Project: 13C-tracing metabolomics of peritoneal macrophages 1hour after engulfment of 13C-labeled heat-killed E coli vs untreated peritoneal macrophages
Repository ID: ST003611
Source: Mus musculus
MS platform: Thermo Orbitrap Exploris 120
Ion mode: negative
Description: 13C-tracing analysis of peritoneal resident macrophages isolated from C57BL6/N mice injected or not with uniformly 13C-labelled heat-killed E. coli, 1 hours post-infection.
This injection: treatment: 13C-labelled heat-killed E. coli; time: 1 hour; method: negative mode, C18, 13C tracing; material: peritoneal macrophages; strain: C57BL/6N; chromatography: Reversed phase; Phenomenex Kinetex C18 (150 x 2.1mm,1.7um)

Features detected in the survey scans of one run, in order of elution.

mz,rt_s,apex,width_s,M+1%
353.949,40,2.0e5,5,-
882.767,40,1.9e5,4,-
566.890,40,1.8e5,4,-
490.887,40,1.7e5,4,-
424.943,40,1.7e5,3,-
467.011,40,1.7e5,3,-
760.885,40,1.5e5,2,-
810.883,40,1.3e5,2,-
437.904,40,1.3e5,5,-
548.929,40,1.3e5,2,-
592.858,40,1.3e5,3,-
656.823,40,9.6e4,3,-
556.944,40,8.8e5,4,-
248.997,40,6.9e5,4,-
522.864,40,6.6e5,5,-
548.957,40,6.0e5,3,-
213.086,40,5.1e5,4,-
209.004,40,4.9e5,4,-
478.975,40,4.8e5,3,-
532.926,40,4.8e5,4,-
507.927,40,2.3e5,2,-
551.032,40,2.2e5,3,-
744.854,40,2.1e5,2,-
630.960,40,2.0e5,2,-
656.997,40,2.0e5,2,-
678.882,40,1.8e5,3,-
758.753,40,1.8e5,6,-
632.862,40,1.6e5,3,-
568.896,40,1.4e5,3,-
552.893,40,1.3e5,3,-
720.893,40,1.2e5,2,-
400.982,40,1.2e5,3,-
601.911,40,1.2e5,2,-
536.948,40,1.0e5,2,-
291.008,41,1.1e6,3,-
540.913,41,8.0e5,4,-
598.955,41,7.3e5,3,-
360.990,41,7.0e5,3,-
508.965,41,5.4e5,3,-
622.916,41,4.8e5,3,-
420.933,41,4.2e5,4,-
728.881,41,3.1e5,3,-
528.932,41,2.8e5,2,-
451.983,41,2.6e5,3,-
478.906,41,2.2e5,3,-
654.921,41,2.2e5,2,-
560.909,41,1.8e5,2,-
494.949,41,1.8e5,4,-
816.795,41,1.8e5,3,-
132.924,41,1.8e5,2,-
630.903,41,1.7e5,2,-
593.895,41,1.5e5,2,-
485.003,41,1.5e5,3,-
171.075,41,1.4e5,2,-
762.960,41,1.2e5,2,-
429.889,41,1.1e5,5,-
124.002,41,1.0e5,4,-
315.972,41,1.0e5,4,-
344.958,41,9.8e5,5,10
498.902,41,8.2e5,6,-
564.874,41,8.0e5,4,-
466.954,41,7.6e5,3,-
450.923,41,6.8e5,5,-
145.098,41,6.5e5,5,-
338.930,41,4.5e5,6,-
278.986,41,4.4e5,3,-
734.792,41,3.7e5,4,-
320.997,41,3.5e5,3,-
614.929,41,3.3e5,3,-
542.929,41,3.1e5,4,-
100.010,41,3.1e5,4,-
330.943,41,2.9e5,3,-
638.890,41,2.5e5,4,-
840.756,41,2.5e5,4,-
518.910,41,2.2e5,2,-
318.979,41,2.1e5,2,-
808.808,41,2.0e5,3,-
412.946,41,1.9e5,4,-
792.777,41,1.9e5,5,-
452.938,41,1.8e5,3,-
539.875,41,1.8e5,2,-
856.730,41,1.8e5,5,-
572.890,41,1.7e5,3,-
428.977,41,1.6e5,2,-
558.902,41,1.6e5,4,-
576.952,41,1.4e5,2,-
590.851,41,1.4e5,3,-
218.102,41,1.3e5,3,-
692.782,41,1.3e5,3,-
367.882,41,1.3e5,4,-
648.893,41,1.3e5,3,-
582.864,41,1.2e5,3,-
600.913,41,1.2e5,2,-
158.939,41,1.2e5,4,-
482.928,41,1.1e5,2,-
302.948,41,1.1e6,5,-
458.910,41,1.0e6,6,-
384.951,41,9.1e5,4,-
426.961,41,7.4e5,3,-
142.996,41,7.1e5,4,-
112.986,41,5.6e5,6,-
247.985,41,4.6e5,6,-
131.083,41,4.4e5,5,-
572.918,41,3.9e5,4,-
538.837,41,3.6e5,5,-
196.983,41,3.2e5,5,-
596.879,41,3.2e5,5,-
662.851,41,2.9e5,4,-
403.000,41,2.7e5,3,-
151.118,41,2.7e5,5,-
776.803,41,2.6e5,3,-
652.789,41,2.6e5,6,-
526.897,41,2.5e5,5,-
115.001,41,2.4e5,4,-
370.935,41,2.3e5,5,-
702.843,41,2.2e5,4,-
138.999,41,2.2e5,6,-
296.919,41,2.2e5,6,-
784.846,41,2.1e5,2,-
768.815,41,2.0e5,4,-
548.900,41,2.0e5,3,-
898.741,41,1.7e5,2,-
524.996,41,1.7e5,2,-
466.897,41,1.7e5,6,-
408.884,41,1.6e5,5,-
519.908,41,1.5e5,4,-
543.869,41,1.4e5,3,-
584.870,41,1.4e5,3,-
366.901,41,1.3e5,3,-
636.814,41,1.3e5,4,-
400.925,41,1.3e5,4,-
612.854,41,1.2e5,2,-
113.993,41,1.1e5,2,-
654.864,41,1.1e5,3,-
506.946,41,1.0e5,1,-
533.929,41,1.0e5,1,-
556.887,41,4.7e5,5,-
604.809,41,3.8e5,5,-
620.840,41,3.2e5,5,-
686.812,41,3.2e5,5,-
750.766,41,2.9e5,5,-
824.725,41,2.5e5,5,-
205.974,41,2.3e5,6,-
534.941,41,2.0e5,3,-
816.738,41,1.7e5,4,-
342.940,41,1.6e5,4,-
832.769,41,1.4e5,4,-
360.932,41,1.3e5,3,-
858.805,41,1.2e5,3,-
442.935,41,9.9e4,4,-
547.862,41,9.5e4,4,-
100.986,42,1.0e6,4,-
482.871,42,7.0e5,6,-
490.915,42,6.2e5,5,-
164.978,42,5.6e5,6,-
694.800,42,3.0e5,5,-
114.980,42,3.0e5,5,-
144.975,42,2.9e5,5,-
734.735,42,2.4e5,4,-
142.975,42,2.3e5,5,-
436.907,42,2.0e5,5,-
288.932,42,2.0e5,5,-
726.805,42,2.0e5,4,-
476.899,42,1.7e5,5,-
506.889,42,1.6e5,5,-
396.903,42,1.1e5,3,-
750.709,42,1.1e5,3,-
566.832,42,1.0e5,4,-
612.797,42,5.2e5,5,-
248.939,42,3.1e5,5,-
710.774,42,2.7e5,5,-
644.802,42,2.6e5,5,-
702.787,42,2.1e5,4,-
260.937,42,1.7e5,5,-
264.953,42,1.4e5,4,-
930.689,42,1.2e5,5,-
808.751,42,1.2e5,2,-
206.975,42,1.0e5,3,-
126.965,42,8.3e5,8,-
334.896,42,7.5e5,6,-
188.939,42,6.6e5,4,-
840.699,42,2.4e5,4,-
173.104,42,2.1e5,7,-
180.952,42,2.0e5,6,-
572.861,42,1.7e5,4,-
158.970,42,1.6e5,4,-
554.812,42,1.6e5,4,-
542.871,42,1.5e5,4,-
668.763,42,1.4e5,5,-
766.740,42,1.3e5,4,-
416.899,43,9.8e5,6,-
408.912,43,7.3e5,5,10
474.884,43,5.9e5,4,-
514.876,43,4.6e5,5,-
506.832,43,3.4e5,6,-
444.894,43,2.2e5,6,-
206.929,43,2.0e5,5,-
596.822,43,1.9e5,4,-
562.799,43,1.9e5,4,-
774.727,43,1.6e5,5,-
644.745,43,1.2e5,3,-
160.949,43,1.1e5,3,-
392.881,43,7.4e5,4,-
268.924,43,6.8e5,6,-
400.868,43,6.8e5,6,-
432.873,43,5.3e5,5,-
498.845,43,5.2e5,4,-
178.934,43,4.3e5,4,-
294.904,43,4.0e5,6,-
350.870,43,3.9e5,4,-
416.842,43,3.4e5,4,-
628.771,43,2.9e5,5,-
440.860,43,2.9e5,6,-
408.855,43,2.3e5,4,-
342.883,43,2.2e5,4,-
522.806,43,2.0e5,4,-
620.783,43,1.9e5,4,-
424.886,43,1.8e5,4,-
354.904,43,1.8e5,5,-
312.914,43,1.8e5,4,-
394.896,43,1.8e5,5,-
284.898,43,1.4e5,4,-
402.884,43,1.3e5,3,-
460.868,43,1.2e5,5,-
202.953,43,1.2e5,2,-
262.929,43,1.1e5,4,-
236.918,43,1.1e5,4,-
158.989,43,9.5e4,4,-
328.901,43,9.4e4,3,-
326.909,43,9.0e5,4,-
244.906,43,7.0e5,4,-
310.878,43,4.4e5,3,-
206.950,43,2.9e5,6,-
456.834,43,1.9e5,5,-
514.819,43,1.4e5,4,-
318.922,43,1.3e5,4,-
122.968,43,3.9e5,4,-
490.858,43,1.6e5,4,-
184.968,43,1.6e5,6,-
530.850,43,1.5e5,5,-
856.673,43,1.1e5,3,-
368.919,44,8.6e5,5,-
448.847,44,1.6e5,4,-
384.893,44,1.6e5,5,-
271.946,44,1.4e5,4,-
362.891,44,1.3e5,6,-
580.848,44,4.2e5,5,-
312.893,44,1.2e5,4,-
317.977,44,1.1e5,6,-
726.748,44,1.0e5,4,-
168.973,44,9.7e4,2,-
204.913,44,6.0e5,4,-
194.906,44,3.2e5,3,-
256.927,44,2.7e5,6,-
272.901,44,1.5e5,4,-
222.943,44,1.5e5,4,-
432.816,44,9.6e4,3,-
198.963,44,2.3e5,4,-
302.890,44,1.7e5,4,-
220.887,44,1.7e5,1,-
116.960,44,1.6e5,6,-
260.880,44,1.2e5,3,-
138.942,44,9.9e4,3,-
126.965,45,7.8e5,2,-
113.022,45,4.5e5,1,-
166.957,45,9.6e4,5,-
136.962,45,9.4e4,5,-
290.945,45,1.4e5,6,-
134.895,45,2.6e5,2,-
126.965,46,7.0e5,2,-
195.906,47,1.9e5,6,10
346.056,47,1.2e5,8,-
136.892,47,1.1e5,8,-
173.046,47,1.8e5,8,-
159.015,47,1.3e5,1,-
180.067,47,1.1e5,3,-
96.970,48,1.0e6,3,-
130.087,48,4.2e5,4,7
235.974,48,7.9e5,5,-
217.003,48,5.4e5,3,-
101.024,49,1.8e5,6,-
126.965,49,6.7e5,2,-
201.026,50,1.0e6,4,13
159.015,50,2.8e5,5,-
99.006,50,4.3e5,3,-
187.010,50,2.4e5,7,14
235.974,50,9.0e5,2,-
126.965,51,7.1e5,2,-
96.970,51,8.3e5,1,-
174.992,51,7.4e5,2,-
114.934,52,1.2e5,22,-
174.992,53,8.7e5,2,-
83.025,53,3.3e5,2,-
235.974,53,9.9e5,2,-
126.965,53,6.7e5,2,-
235.974,54,1.1e6,2,-
174.992,54,8.8e5,2,-
78.919,54,6.3e5,3,-
120.032,54,2.2e5,4,-
126.965,54,6.8e5,2,-
78.959,54,1.4e5,2,-
78.959,56,1.3e5,5,-
267.074,56,1.6e5,3,13
126.965,57,6.8e5,2,-
96.970,57,7.1e5,2,-
126.905,57,1.5e5,4,-
157.123,58,1.8e5,2,-
141.017,58,9.9e5,3,-
100.986,58,1.2e5,9,-
126.965,58,6.8e5,2,-
78.919,58,6.2e5,6,-
251.104,58,1.2e5,2,16
174.992,58,7.8e5,3,-
126.905,58,1.5e5,2,-
286.189,59,9.7e4,4,17
235.974,59,1.1e6,1,-
96.970,59,6.5e5,2,-
164.072,60,1.4e5,4,-
164.072,61,1.7e5,5,-
83.025,61,4.5e5,9,-
292.167,61,3.5e5,1,16
159.015,61,1.8e5,8,-
98.025,61,1.4e5,2,-
201.026,61,9.8e5,3,-
132.982,61,7.3e5,1,3
90.971,61,2.8e5,2,-
117.929,61,2.8e5,40,-
151.953,61,1.3e5,16,-
90.934,61,1.2e5,4,-
206.950,61,1.1e5,2,-
256.996,61,1.0e5,14,-
192.965,62,5.8e5,3,3
160.977,62,3.4e5,2,-
220.960,62,2.9e5,4,5
238.969,62,2.8e5,4,8
187.010,62,2.1e5,3,-
392.965,62,1.5e5,2,-
267.931,62,1.4e5,2,-
266.933,62,1.4e5,2,-
176.970,62,1.4e5,2,-
224.923,62,1.2e5,2,-
248.961,62,1.2e5,2,-
132.944,62,1.2e5,3,-
220.996,62,1.2e5,2,-
176.950,62,1.2e5,2,-
393.963,62,1.1e5,2,-
188.972,62,1.1e5,2,-
308.944,62,1.0e5,2,-
350.954,62,1.0e5,2,-
225.921,62,9.8e4,2,-
245.103,62,9.4e4,2,-
193.963,62,6.5e5,2,4
177.968,62,4.2e5,6,-
221.958,62,3.8e5,44,-
126.905,62,1.8e5,3,-
231.979,62,1.2e5,2,-
369.925,62,1.1e5,2,-
309.942,62,1.0e5,2,-
143.916,62,2.3e5,3,-
151.953,62,2.0e5,4,-
165.019,62,2.1e5,2,11
121.030,62,1.0e5,12,-
129.056,63,6.0e5,2,7
83.025,63,4.7e5,1,-
126.965,63,7.0e5,5,-
85.029,64,3.6e5,1,-
159.066,64,2.4e5,2,9
157.123,64,1.8e5,7,-
126.905,64,1.6e5,2,-
68.014,64,1.5e5,18,-
141.017,65,8.9e5,4,-
98.025,65,1.5e5,4,-
83.025,66,5.7e5,4,4
157.123,66,1.7e5,1,-
127.040,66,1.7e5,2,-
98.025,66,1.6e5,2,-
96.970,67,5.1e5,6,-
126.965,67,7.3e5,3,-
127.001,67,2.1e5,2,-
96.970,67,5.3e5,2,-
87.045,67,1.9e5,4,-
164.072,67,1.8e5,3,-
101.024,68,1.7e5,16,-
83.025,68,5.3e5,2,-
164.072,68,2.2e5,4,-
173.046,69,1.5e5,28,-
126.965,69,7.0e5,4,-
68.014,69,1.6e5,5,-
97.041,69,1.0e5,13,-
98.025,70,1.8e5,2,-
127.001,70,2.6e5,3,-
83.025,70,5.1e5,2,-
173.082,70,2.7e5,2,10
134.895,70,2.4e5,9,-
68.014,71,1.5e5,1,-
217.003,72,9.0e5,2,-
83.025,72,5.2e5,3,-
177.968,72,3.6e5,5,-
126.965,72,7.1e5,2,-
98.025,72,1.9e5,3,8
